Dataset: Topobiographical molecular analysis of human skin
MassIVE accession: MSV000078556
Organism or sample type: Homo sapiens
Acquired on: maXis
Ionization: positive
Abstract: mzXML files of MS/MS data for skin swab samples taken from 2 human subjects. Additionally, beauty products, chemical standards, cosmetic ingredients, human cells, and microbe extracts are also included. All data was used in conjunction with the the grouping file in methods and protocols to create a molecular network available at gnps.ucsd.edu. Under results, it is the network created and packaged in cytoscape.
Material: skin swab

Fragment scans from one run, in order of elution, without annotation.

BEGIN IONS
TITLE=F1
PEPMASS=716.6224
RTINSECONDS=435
699.524 999
700.528 443
133.086 266
329.306 188
177.111 177
285.277 173
309.189 130
503.307 100
221.142 98
701.526 95
241.248 83
197.223 70
286.280 68
397.241 68
330.314 67
117.087 66
265.164 63
504.305 59
161.117 57
178.114 54
310.195 48
714.457 48
END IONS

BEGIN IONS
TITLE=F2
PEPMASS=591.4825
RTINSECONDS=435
411.361 999
412.367 339
429.371 126
413.369 121
163.151 47
161.093 38
430.377 37
95.085 37
173.098 37
131.085 32
337.108 32
END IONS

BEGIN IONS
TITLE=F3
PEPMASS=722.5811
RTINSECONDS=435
718.561 999
720.559 575
381.113 493
719.554 479
282.012 356
285.280 342
384.134 342
679.450 342
171.115 328
361.244 328
701.577 328
702.530 328
173.155 315
423.724 315
185.138 287
241.200 287
435.211 287
479.315 287
492.282 287
701.535 287
212.945 274
224.161 274
END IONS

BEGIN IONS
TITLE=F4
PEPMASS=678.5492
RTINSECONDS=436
365.136 999
337.103 555
338.103 266
366.140 253
674.546 125
675.533 112
657.513 75
658.511 65
676.444 54
676.501 54
515.269 52
454.684 50
178.091 48
184.073 48
372.344 47
451.328 47
289.250 45
339.225 45
610.158 45
675.441 45
187.033 43
363.257 43
END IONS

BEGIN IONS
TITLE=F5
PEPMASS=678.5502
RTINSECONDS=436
365.136 999
337.104 410
366.140 215
338.106 163
675.539 75
367.148 66
674.543 63
261.115 59
657.511 52
416.506 43
510.298 41
209.127 40
293.179 37
616.832 37
113.058 35
150.067 35
182.123 35
199.993 35
237.138 35
385.242 35
443.283 35
336.899 34
END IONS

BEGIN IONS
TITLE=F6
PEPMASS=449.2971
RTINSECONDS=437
369.296 999
370.301 300
239.148 188
430.364 98
353.011 81
405.318 81
407.230 81
151.097 72
371.681 69
401.082 69
417.391 69
265.195 66
317.251 66
342.239 66
161.135 64
429.374 64
135.101 61
251.108 61
412.168 61
433.195 61
271.238 58
310.214 58
END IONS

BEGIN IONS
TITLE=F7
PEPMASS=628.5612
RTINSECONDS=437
611.472 999
612.475 390
133.085 197
285.280 133
177.112 126
329.305 120
415.253 103
613.479 101
221.139 94
265.164 80
241.253 59
309.190 51
371.224 45
117.089 43
197.225 41
416.257 35
523.420 32
567.441 32
397.247 31
END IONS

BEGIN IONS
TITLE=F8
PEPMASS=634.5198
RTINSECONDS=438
337.107 999
631.465 660
631.513 660
286.952 553
544.365 500
632.240 482
413.307 446
224.143 428
265.159 428
321.244 428
304.675 410
311.171 410
412.672 410
507.289 410
152.120 393
221.129 393
367.293 393
439.340 393
632.045 393
133.097 357
291.178 357
293.203 357
END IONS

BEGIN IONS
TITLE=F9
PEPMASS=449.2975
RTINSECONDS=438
369.296 999
370.299 119
447.314 104
447.164 84
447.269 75
105.070 67
128.063 67
239.179 67
285.277 67
103.076 64
235.162 64
273.180 64
413.322 64
109.102 61
215.182 61
253.198 61
343.251 61
105.035 58
281.205 58
297.234 58
315.246 58
329.309 58
END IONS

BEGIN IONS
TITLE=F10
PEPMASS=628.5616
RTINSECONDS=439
611.474 999
177.115 402
612.470 294
221.135 241
285.279 209
265.168 198
415.254 192
329.301 156
241.256 113
133.085 110
147.115 110
265.146 102
280.232 99
286.284 99
613.476 99
243.230 96
267.157 88
479.399 85
155.018 74
397.243 74
258.186 71
523.412 71
END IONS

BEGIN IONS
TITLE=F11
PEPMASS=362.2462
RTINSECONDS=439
250.086 999
232.075 810
204.080 325
203.073 311
163.076 305
251.090 259
105.032 237
177.069 137
233.079 133
176.062 129
164.078 94
205.080 47
178.075 47
234.083 47
151.053 43
179.084 39
201.056 35
337.200 32
END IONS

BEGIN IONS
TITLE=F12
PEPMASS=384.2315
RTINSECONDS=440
272.068 999
233.078 155
273.071 149
252.089 145
232.080 98
251.083 98
294.884 98
208.084 84
185.988 81
178.077 78
204.071 78
228.084 78
233.032 78
257.129 78
274.070 78
317.210 78
191.173 74
278.133 74
202.068 71
321.219 71
119.081 67
287.113 67
END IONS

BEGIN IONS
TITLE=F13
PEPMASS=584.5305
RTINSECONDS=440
567.443 999
221.137 233
133.086 213
177.109 199
568.449 196
285.281 154
329.304 100
241.255 97
265.172 97
283.165 94
340.695 88
232.098 80
286.284 80
210.111 77
392.849 77
480.399 77
211.144 71
282.329 71
353.203 71
159.094 68
309.210 68
345.250 68
END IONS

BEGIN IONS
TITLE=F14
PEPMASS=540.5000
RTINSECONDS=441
523.420 999
524.424 265
177.112 182
327.201 171
133.086 159
285.279 79
329.302 78
221.139 56
525.426 53
330.312 42
328.204 36
435.364 36
178.113 33
END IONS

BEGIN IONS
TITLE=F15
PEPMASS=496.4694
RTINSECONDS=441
479.394 999
480.396 278
283.175 225
133.086 122
285.278 110
177.112 100
481.401 70
329.304 58
284.180 36
330.312 33
241.249 31
END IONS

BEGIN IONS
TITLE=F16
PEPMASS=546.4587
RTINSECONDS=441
337.109 999
115.069 679
338.115 585
205.078 547
250.110 509
106.034 471
544.893 452
175.979 434
209.098 415
445.253 415
335.245 396
348.294 396
410.760 396
111.117 377
133.106 377
229.142 377
308.249 377
527.002 377
233.070 358
236.145 358
257.187 358
417.338 358
END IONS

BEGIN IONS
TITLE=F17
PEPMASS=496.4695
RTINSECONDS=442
479.394 999
480.398 241
283.174 197
177.112 163
133.086 160
285.278 128
329.304 57
413.323 51
221.138 46
481.397 40
241.250 38
284.178 36
435.367 31
END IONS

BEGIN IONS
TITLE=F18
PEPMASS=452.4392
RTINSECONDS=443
435.369 999
436.373 290
239.149 272
133.086 259
177.111 110
285.277 89
329.307 76
437.374 66
240.150 38
391.340 34
195.124 33
197.226 33
134.087 31
141.162 31
END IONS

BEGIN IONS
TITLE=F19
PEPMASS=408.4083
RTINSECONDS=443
391.342 999
195.123 409
392.344 294
133.086 238
177.111 133
285.276 109
107.071 57
393.347 52
196.128 43
197.228 34
151.097 31
END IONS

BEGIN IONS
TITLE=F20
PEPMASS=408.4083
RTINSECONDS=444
391.340 999
195.121 448
392.346 270
133.086 158
196.126 116
177.113 101
285.275 85
329.309 67
286.281 38
131.086 37
241.253 37
365.144 31
END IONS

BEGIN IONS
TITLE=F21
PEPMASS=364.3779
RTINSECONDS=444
151.097 999
347.314 539
348.320 185
133.086 125
107.071 119
152.098 112
197.225 106
127.147 77
349.321 68
147.120 55
325.273 50
97.097 45
242.251 43
232.077 39
101.946 38
243.094 38
259.251 35
111.117 34
246.170 34
105.068 32
135.089 31
223.985 31
END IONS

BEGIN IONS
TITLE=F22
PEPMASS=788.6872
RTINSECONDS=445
173.155 999
771.581 871
231.199 756
347.277 731
289.232 474
232.198 461
193.058 384
200.114 372
115.111 320
117.091 320
245.066 320
350.271 320
396.025 307
640.697 307
465.967 295
162.993 282
369.292 282
425.301 282
175.131 269
293.166 269
502.147 269
772.601 269
END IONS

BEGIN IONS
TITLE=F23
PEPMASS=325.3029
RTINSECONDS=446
243.227 999
229.738 962
125.096 851
149.138 851
283.246 851
296.050 851
112.991 814
285.288 740
END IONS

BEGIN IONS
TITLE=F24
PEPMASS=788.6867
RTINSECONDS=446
173.152 999
231.195 817
233.177 687
347.283 687
115.111 649
772.584 610
771.585 558
289.236 467
232.196 454
553.268 402
172.915 389
149.063 337
489.345 337
180.142 311
187.123 311
285.240 311
353.281 311
367.263 311
117.093 298
506.367 298
786.489 298
456.224 285
END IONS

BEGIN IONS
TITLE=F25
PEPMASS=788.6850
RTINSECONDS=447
173.154 999
771.583 557
772.588 376
347.275 311
231.195 297
184.073 289
405.312 224
103.889 203
337.097 195
233.175 181
349.257 181
92.043 166
98.979 166
481.250 166
175.133 159
340.226 159
264.153 152
290.243 152
313.272 152
444.079 152
227.124 145
589.386 145
END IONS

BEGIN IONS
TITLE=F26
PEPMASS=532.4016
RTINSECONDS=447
435.367 999
452.395 631
436.374 353
453.398 210
177.116 192
239.149 124
119.083 113
133.084 101
522.329 94
134.090 90
238.847 90
212.119 86
529.246 86
89.055 83
127.164 83
250.085 83
303.298 83
498.514 83
158.123 79
183.103 79
193.122 79
206.961 79
END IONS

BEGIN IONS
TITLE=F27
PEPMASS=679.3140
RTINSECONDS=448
365.136 999
337.104 744
366.141 346
338.111 84
367.143 83
365.189 47
243.100 44
186.135 40
207.164 40
111.082 39
141.110 39
337.046 39
349.167 39
381.019 39
447.337 39
457.345 39
584.391 39
308.263 37
677.187 37
111.109 35
175.110 35
318.179 35
END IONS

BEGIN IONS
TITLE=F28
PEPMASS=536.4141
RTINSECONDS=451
309.278 999
533.384 905
524.871 580
534.388 521
310.284 436
533.891 358
525.374 350
527.350 316
218.021 307
161.062 265
78.023 248
270.256 248
524.800 248
133.086 239
483.211 239
207.136 230
457.348 230
137.098 222
417.124 222
525.865 222
528.852 222
534.908 222
END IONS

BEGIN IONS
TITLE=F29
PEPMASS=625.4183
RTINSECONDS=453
545.401 999
546.405 363
547.405 186
203.135 57
579.402 57
607.479 57
228.204 55
107.087 53
119.095 53
157.104 53
478.267 53
420.321 51
548.402 51
166.094 49
183.101 49
229.140 49
495.336 49
146.106 46
149.058 46
229.073 46
267.167 46
540.419 46
END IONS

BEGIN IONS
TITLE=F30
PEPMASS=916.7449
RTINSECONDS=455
309.278 999
789.987 287
677.972 193
310.284 188
901.632 106
250.910 92
807.995 83
247.934 80
249.902 80
453.956 78
658.002 76
217.079 71
543.956 71
655.998 71
299.923 69
256.977 67
565.960 67
899.636 64
289.961 62
371.251 62
454.931 62
245.992 60
END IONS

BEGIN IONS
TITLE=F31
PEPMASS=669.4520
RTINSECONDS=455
589.430 999
283.261 512
590.431 205
284.266 186
347.251 150
591.426 148
584.470 137
163.074 118
353.087 115
653.480 115
133.083 104
654.486 96
586.456 93
348.216 82
459.283 79
393.350 74
585.481 74
309.196 71
365.152 68
107.082 63
313.247 63
337.093 63
END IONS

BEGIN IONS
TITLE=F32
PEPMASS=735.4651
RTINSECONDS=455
615.444 999
616.448 427
265.098 150
635.455 150
397.184 127
617.464 115
634.448 115
656.498 111
572.412 108
599.693 100
279.225 96
633.450 96
691.617 96
733.419 96
285.126 92
335.122 92
514.736 92
232.137 88
237.077 88
282.126 88
287.143 88
299.236 88
END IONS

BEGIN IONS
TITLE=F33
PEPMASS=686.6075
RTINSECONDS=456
589.427 999
669.518 577
590.432 422
591.423 298
177.116 279
670.511 254
365.138 211
571.410 211
583.353 180
208.136 174
683.494 174
239.079 168
441.285 168
289.135 155
169.054 149
185.143 149
211.066 149
253.160 149
388.358 149
605.406 149
199.125 143
309.273 143
END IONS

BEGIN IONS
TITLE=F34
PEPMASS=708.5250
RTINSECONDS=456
365.136 999
628.497 342
629.509 196
366.136 191
611.467 158
630.513 74
367.142 67
532.861 67
133.090 65
201.054 60
236.154 57
304.106 57
690.498 57
161.102 55
159.129 53
168.060 53
175.097 53
361.233 53
293.203 50
413.303 50
612.858 50
102.055 48
END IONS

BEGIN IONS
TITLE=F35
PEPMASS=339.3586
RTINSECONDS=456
337.105 999
121.100 75
304.303 72
182.165 66
303.303 66
321.320 66
163.151 61
177.164 52
135.115 51
219.210 49
322.321 49
171.140 47
163.074 40
167.139 35
265.249 33
298.010 32
END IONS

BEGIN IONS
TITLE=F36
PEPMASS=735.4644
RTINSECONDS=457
615.448 999
616.453 457
635.461 436
656.499 331
436.311 225
239.087 218
439.340 218
633.452 204
634.451 204
637.485 190
265.256 183
699.501 183
338.106 176
733.176 176
107.084 169
139.147 169
243.088 169
244.068 169
365.318 169
485.346 169
733.020 169
180.100 162
END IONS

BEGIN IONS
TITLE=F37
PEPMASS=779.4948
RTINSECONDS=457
659.475 999
679.487 694
677.480 571
660.480 552
680.479 333
678.478 314
571.421 276
691.383 266
597.455 257
230.882 247
215.089 238
336.207 238
142.938 228
149.062 228
240.963 228
283.259 228
543.377 228
140.084 219
339.113 219
604.939 219
623.441 219
700.549 219
END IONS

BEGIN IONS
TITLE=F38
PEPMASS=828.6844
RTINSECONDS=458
309.278 999
173.153 253
310.282 221
231.195 213
811.570 169
812.570 129
347.282 105
289.237 96
115.112 88
311.296 80
825.571 78
133.084 76
335.289 74
270.724 66
101.067 64
495.247 64
108.087 62
754.367 58
119.086 56
111.115 54
137.098 54
275.162 52
END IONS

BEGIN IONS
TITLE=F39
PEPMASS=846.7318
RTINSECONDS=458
551.436 999
313.205 929
295.193 859
331.217 773
173.156 381
296.195 253
829.626 247
333.212 242
571.464 220
808.006 220
552.430 215
145.099 209
485.257 177
843.535 161
133.090 156
191.167 156
570.456 156
496.252 145
569.446 145
405.310 140
545.343 140
553.443 140
END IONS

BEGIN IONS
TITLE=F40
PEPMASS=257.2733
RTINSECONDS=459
103.074 999
139.113 478
131.105 426
187.170 426
117.090 420
153.127 420
145.120 331
125.096 296
201.186 291
167.144 279
149.131 248
135.116 245
115.076 242
159.137 227
111.115 207
121.100 207
237.217 202
173.152 199
202.187 193
97.099 178
101.060 173
163.075 170
END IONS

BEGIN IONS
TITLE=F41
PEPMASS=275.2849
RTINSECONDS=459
257.248 999
258.251 193
149.133 114
259.252 88
107.085 85
131.106 85
123.123 79
206.190 79
139.110 70
216.181 70
153.125 64
103.072 62
139.147 62
195.183 62
237.214 62
191.159 59
103.106 56
163.150 53
END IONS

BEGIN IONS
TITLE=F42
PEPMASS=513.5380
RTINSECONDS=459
257.248 999
239.237 966
240.239 330
510.346 307
258.248 270
511.349 158
275.259 130
95.083 112
123.117 104
493.411 97
473.352 89
137.133 87
119.086 79
455.308 79
191.184 68
511.392 62
124.124 58
101.061 54
107.082 54
140.073 50
225.813 50
226.022 50
END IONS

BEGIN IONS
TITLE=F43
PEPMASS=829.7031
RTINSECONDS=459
173.154 999
231.196 624
115.112 352
309.281 241
289.236 224
174.155 221
347.276 219
117.090 210
290.240 170
232.195 167
233.175 145
175.131 116
425.322 105
189.140 99
774.504 99
827.568 99
101.098 91
348.283 88
349.254 88
827.941 88
486.264 85
405.320 82
END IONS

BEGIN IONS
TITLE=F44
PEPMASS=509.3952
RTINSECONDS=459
239.237 999
257.245 524
493.408 375
507.364 303
283.171 281
427.332 232
105.072 204
270.803 188
229.172 177
253.103 177
229.052 143
249.151 143
98.071 138
190.975 138
272.261 138
334.248 138
401.372 138
473.357 138
121.029 132
293.247 132
349.114 132
441.230 132
END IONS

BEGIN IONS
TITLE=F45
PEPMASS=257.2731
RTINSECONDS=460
103.076 999
117.090 756
125.096 677
163.076 634
145.122 518
219.210 420
201.183 408
131.108 390
139.109 390
109.102 372
173.153 366
149.133 317
97.099 274
101.060 268
153.126 262
167.142 244
187.169 232
195.168 232
121.099 219
135.116 219
163.148 201
160.147 183
END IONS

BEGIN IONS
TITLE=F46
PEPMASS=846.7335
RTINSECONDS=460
231.196 999
173.154 983
115.113 500
331.222 459
249.208 403
233.175 371
291.213 371
347.282 355
174.153 314
175.135 306
830.622 306
177.147 274
829.617 258
569.458 234
419.242 218
831.629 218
247.197 202
405.324 202
427.231 202
162.985 193
264.803 193
299.250 193
END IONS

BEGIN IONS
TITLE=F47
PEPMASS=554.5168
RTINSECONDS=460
537.435 999
538.438 402
327.203 276
133.087 156
299.296 145
177.112 126
309.196 124
371.104 110
343.317 108
539.445 87
221.139 83
313.209 83
507.311 80
344.329 78
227.181 71
301.213 71
137.133 67
127.144 62
259.203 60
300.296 60
209.117 57
247.178 57
END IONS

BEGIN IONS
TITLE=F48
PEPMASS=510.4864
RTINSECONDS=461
493.410 999
494.416 379
283.174 279
177.111 209
133.085 174
221.137 108
495.415 97
299.294 95
178.116 63
265.165 61
239.147 60
343.317 57
161.112 44
449.373 40
391.299 37
211.244 36
239.236 35
427.329 35
255.266 34
300.299 32
490.335 32
217.199 30
END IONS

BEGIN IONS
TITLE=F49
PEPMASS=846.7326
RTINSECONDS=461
231.196 999
173.155 679
289.234 394
829.628 297
115.111 234
405.319 228
347.280 188
808.007 183
233.176 160
176.162 154
348.282 154
567.144 148
843.586 148
117.094 143
241.191 143
267.196 143
282.246 143
321.130 143
373.254 143
752.528 143
250.204 131
435.378 131
END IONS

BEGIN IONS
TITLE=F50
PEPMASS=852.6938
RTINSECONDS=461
808.020 999
848.645 956
153.044 717
849.673 673
331.202 608
212.142 586
385.351 586
365.129 521
389.248 521
203.067 500
292.213 500
595.751 500
376.762 478
441.240 478
694.506 478
717.125 478
813.536 478
107.084 456
202.082 456
292.924 456
333.181 456
847.670 456
END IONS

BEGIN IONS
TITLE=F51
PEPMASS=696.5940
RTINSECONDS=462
309.281 999
310.279 317
679.503 197
680.499 197
133.085 127
645.479 102
681.494 102
644.578 95
178.115 91
693.409 91
317.187 88
336.806 84
381.107 84
423.221 84
459.368 84
694.446 84
107.084 81
205.007 81
308.875 81
109.103 77
163.148 77
377.179 77
END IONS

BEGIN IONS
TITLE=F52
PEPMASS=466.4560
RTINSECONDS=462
449.383 999
239.149 382
450.385 316
133.086 245
177.112 79
299.296 60
211.239 59
451.387 45
405.352 36
END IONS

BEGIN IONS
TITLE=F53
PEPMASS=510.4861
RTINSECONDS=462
493.411 999
283.173 371
494.414 306
133.085 266
299.295 235
177.112 148
195.119 133
495.416 130
111.118 124
300.299 121
449.370 114
339.286 111
265.161 99
508.548 99
407.390 96
211.241 90
221.139 84
266.174 80
222.144 77
239.151 77
191.066 74
280.815 71
END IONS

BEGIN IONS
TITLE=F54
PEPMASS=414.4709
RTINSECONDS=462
396.421 999
317.306 315
397.426 260
412.325 242
379.398 230
378.410 170
168.027 163
214.133 157
412.285 157
352.406 151
107.066 145
145.096 145
160.124 145
187.039 145
151.104 139
287.245 133
352.030 133
354.949 127
296.162 121
344.202 121
209.132 115
219.176 115
END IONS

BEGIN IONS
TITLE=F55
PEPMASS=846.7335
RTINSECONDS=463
173.156 999
231.197 731
807.996 571
830.652 553
133.086 464
844.577 464
171.100 446
199.156 446
365.142 446
175.131 428
291.195 428
386.276 428
589.482 428
766.804 428
233.178 410
530.376 410
174.151 393
762.472 393
814.585 393
845.078 393
426.339 375
494.234 375
END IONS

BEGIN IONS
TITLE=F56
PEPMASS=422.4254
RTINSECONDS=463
405.357 999
195.122 422
406.362 209
196.125 103
133.085 84
177.111 58
407.362 48
299.292 42
361.332 38
END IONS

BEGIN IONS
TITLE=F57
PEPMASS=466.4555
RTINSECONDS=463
449.383 999
239.150 617
450.388 412
133.085 183
177.111 174
221.138 103
343.321 103
451.390 92
240.152 82
255.267 71
151.099 69
107.087 60
167.193 60
111.038 53
211.244 53
212.244 53
299.294 53
341.221 53
369.958 53
134.079 50
139.142 50
167.103 48
END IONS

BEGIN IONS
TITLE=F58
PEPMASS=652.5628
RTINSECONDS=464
337.104 999
309.278 384
338.109 235
339.110 110
310.281 101
133.087 72
635.478 66
283.286 49
415.237 44
251.067 43
121.106 41
163.077 41
236.120 41
277.218 41
302.198 41
171.105 39
177.121 39
151.114 38
365.314 38
271.168 36
336.248 36
615.440 36
END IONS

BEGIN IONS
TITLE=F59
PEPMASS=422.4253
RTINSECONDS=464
405.356 999
195.122 588
406.361 300
133.086 158
177.112 143
407.356 105
211.241 102
196.125 96
299.293 89
361.323 65
420.315 57
127.146 54
205.192 53
177.137 39
175.134 38
321.661 38
111.115 36
141.164 36
405.774 36
107.071 35
109.102 35
155.181 35
END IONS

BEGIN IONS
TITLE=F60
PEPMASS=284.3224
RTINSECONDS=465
135.116 999
247.244 843
163.150 726
149.132 701
121.104 688
265.251 662
153.126 597
125.099 519
195.175 480
167.143 467
199.201 389
112.098 337
177.165 337
248.240 337
138.136 324
185.154 324
165.163 311
192.186 311
245.032 311
107.089 298
111.117 298
207.208 298
END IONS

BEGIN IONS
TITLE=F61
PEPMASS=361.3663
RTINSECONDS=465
163.076 999
105.034 267
164.079 139
151.097 113
106.038 51
165.094 37
107.078 35
133.089 34
200.992 33
END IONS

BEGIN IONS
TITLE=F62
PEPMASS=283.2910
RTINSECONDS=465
247.243 999
163.148 858
135.116 825
265.251 768
149.132 542
248.249 471
139.112 391
137.134 382
97.100 368
121.101 363
165.163 353
153.126 320
191.181 316
109.099 306
123.116 278
177.163 264
181.158 259
167.143 245
205.195 245
223.201 226
111.114 217
115.077 212
END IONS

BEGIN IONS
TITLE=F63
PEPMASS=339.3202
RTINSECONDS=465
337.104 999
337.057 42
154.998 33
163.078 33
328.162 33
END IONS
